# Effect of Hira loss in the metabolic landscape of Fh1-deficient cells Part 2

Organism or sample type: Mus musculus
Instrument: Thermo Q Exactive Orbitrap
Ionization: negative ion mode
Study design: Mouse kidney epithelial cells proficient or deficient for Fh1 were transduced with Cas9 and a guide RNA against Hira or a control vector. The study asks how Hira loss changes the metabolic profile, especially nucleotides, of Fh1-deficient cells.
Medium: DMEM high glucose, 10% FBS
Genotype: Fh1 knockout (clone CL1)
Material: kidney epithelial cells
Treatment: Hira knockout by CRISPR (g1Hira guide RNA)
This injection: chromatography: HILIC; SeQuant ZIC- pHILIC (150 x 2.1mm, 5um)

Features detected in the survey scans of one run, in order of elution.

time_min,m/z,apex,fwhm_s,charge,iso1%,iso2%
0.08,83.025,2.4e5,6,-,-,-
0.14,102.064,4.3e5,5,-,-,-
0.27,84.009,3.9e5,18,-,-,-
0.29,138.020,7.6e5,9,-,-,-
0.31,103.999,3.7e5,19,-,-,-
0.42,138.020,7.7e5,8,-,-,-
0.42,102.064,4.5e5,31,-,-,-
0.46,106.041,1.4e5,8,-,-,-
0.48,84.009,4.0e5,6,-,-,-
0.61,73.030,5.9e5,13,-,-,-
0.70,87.009,3.9e5,27,-,-,-
0.72,103.999,4.0e5,13,-,-,-
0.76,118.051,1.9e5,41,-,-,-
0.80,138.020,7.5e5,9,-,-,-
0.89,106.041,1.4e5,10,-,-,-
0.91,73.030,5.7e5,24,-,-,-
0.91,84.009,3.9e5,19,-,-,-
0.93,102.064,4.4e5,22,-,-,-
1.06,103.999,3.8e5,19,-,-,-
1.10,106.041,1.0e5,10,-,-,-
1.16,865.504,6.1e5,9,1,57,-
1.16,788.548,3.7e5,11,1,50,-
1.16,771.519,3.6e5,9,-,-,-
1.16,833.520,3.0e5,11,1,84,-
1.16,793.503,2.8e5,7,1,55,-
1.16,841.503,2.1e5,6,1,51,-
1.16,845.533,2.0e5,9,-,-,-
1.16,881.522,1.7e5,10,1,55,-
1.16,767.488,1.0e5,9,-,-,-
1.19,885.551,1.2e6,10,1,56,-
1.19,535.284,1.1e6,9,1,32,-
1.19,747.519,9.8e5,12,-,-,-
1.19,883.537,8.4e5,9,1,57,-
1.19,760.517,8.3e5,9,1,36,35
1.19,819.519,8.2e5,7,1,58,-
1.19,857.520,6.0e5,10,1,49,-
1.19,786.531,5.4e5,10,1,48,-
1.19,489.278,5.2e5,10,1,33,-
1.19,859.536,4.7e5,10,1,58,-
1.19,465.305,4.7e5,9,1,33,-
1.19,791.488,4.4e5,9,1,36,-
1.19,817.503,3.9e5,9,1,47,-
1.19,810.531,3.8e5,9,1,38,-
1.19,758.500,3.7e5,12,1,51,-
1.19,867.517,3.6e5,7,1,38,-
1.19,861.551,3.0e5,9,1,47,-
1.19,843.519,2.8e5,9,1,44,-
1.19,732.483,2.7e5,12,1,46,-
1.19,795.518,2.4e5,9,1,61,-
1.19,769.504,2.4e5,10,1,55,-
1.19,743.489,2.2e5,9,1,64,-
1.19,812.546,2.2e5,12,1,46,-
1.19,797.535,2.1e5,10,1,76,-
1.19,808.514,1.8e5,10,-,-,-
1.19,767.544,1.7e5,6,-,-,-
1.19,784.515,1.7e5,10,1,50,-
1.19,806.500,1.5e5,7,1,66,-
1.19,855.505,1.4e5,7,-,-,-
1.19,719.488,1.3e5,6,-,-,-
1.19,782.500,1.3e5,14,-,-,-
1.19,441.203,1.2e5,7,-,-,-
1.19,805.490,1.2e5,5,-,-,-
1.21,748.529,1.0e6,15,1,44,-
1.21,746.514,9.7e5,15,-,-,-
1.21,745.504,5.4e5,10,-,-,-
1.21,750.544,4.3e5,17,-,-,-
1.21,773.534,4.2e5,12,-,-,-
1.21,772.529,3.7e5,17,-,-,-
1.21,774.539,3.7e5,15,1,32,-
1.21,724.530,3.6e5,17,1,44,-
1.21,736.493,2.6e5,16,1,56,-
1.21,896.602,1.9e5,15,1,57,-
1.21,742.541,1.8e5,21,1,64,-
1.21,831.504,1.4e5,12,1,82,-
1.21,717.473,1.3e5,9,1,71,-
1.21,691.400,1.1e5,7,-,-,-
1.23,842.557,1.3e6,16,1,50,-
1.23,273.127,1.2e6,14,2,24,-
1.23,599.360,1.0e6,12,1,44,11
1.23,722.515,9.7e5,17,1,41,-
1.23,840.542,6.9e5,16,1,49,-
1.23,854.593,4.8e5,16,1,61,-
1.23,738.509,4.4e5,15,1,48,-
1.23,720.499,4.3e5,16,-,-,-
1.23,653.407,4.1e5,10,1,43,-
1.23,802.562,4.1e5,16,1,60,-
1.23,894.589,3.6e5,17,1,58,-
1.23,465.289,2.5e5,14,-,-,-
1.23,864.542,2.4e5,16,-,-,-
1.23,850.563,2.2e5,12,1,47,-
1.23,671.419,2.1e5,9,-,-,-
1.23,409.312,2.0e5,11,-,-,-
1.23,740.524,1.7e5,17,-,-,-
1.23,789.515,1.6e5,7,-,-,-
1.23,715.513,1.5e5,11,1,70,-
1.23,712.493,1.2e5,6,-,-,-
1.23,686.478,1.1e5,14,-,-,-
1.23,272.120,1.0e5,9,-,-,-
1.25,866.557,9.1e5,14,1,44,-
1.25,870.588,6.7e5,17,1,49,-
